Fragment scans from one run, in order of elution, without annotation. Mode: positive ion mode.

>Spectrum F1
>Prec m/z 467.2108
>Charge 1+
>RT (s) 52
mz	relative abundance
57.019	6
70.065	7
84.081	10
91.889	7
116.071	7
132.020	6
137.060	13
181.060	6
464.003	8
467.210	100

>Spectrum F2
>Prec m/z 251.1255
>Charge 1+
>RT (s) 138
mz	relative abundance
70.065	8
85.029	6
93.070	6
100.076	5
123.081	6
135.081	6
148.112	6
153.091	8
234.112	5
251.126	100

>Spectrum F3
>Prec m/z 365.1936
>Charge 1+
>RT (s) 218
mz	relative abundance
81.070	15
93.070	14
95.086	17
107.086	16
109.065	13
119.086	12
123.081	12
133.101	13
180.102	13
365.194	100

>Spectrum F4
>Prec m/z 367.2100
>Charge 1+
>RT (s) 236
mz	relative abundance
81.070	10
95.086	13
107.086	13
119.086	9
121.101	9
125.096	9
133.101	10
135.081	8
315.159	8
367.210	100

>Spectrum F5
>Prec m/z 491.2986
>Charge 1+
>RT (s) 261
mz	relative abundance
67.055	16
81.070	25
93.070	16
95.086	21
105.070	16
109.101	15
121.101	19
133.102	21
149.096	16
491.298	100

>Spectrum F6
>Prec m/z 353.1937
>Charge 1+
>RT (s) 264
mz	relative abundance
55.055	4
93.070	8
95.086	6
105.070	5
107.086	6
125.096	4
167.107	5
317.211	4
335.220	8
353.194	100

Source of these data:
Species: Homo sapiens
Mass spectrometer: Q Exactive
Study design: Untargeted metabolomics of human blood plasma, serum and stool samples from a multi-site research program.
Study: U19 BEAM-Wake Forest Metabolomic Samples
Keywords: Serum, Plasma, Fecal
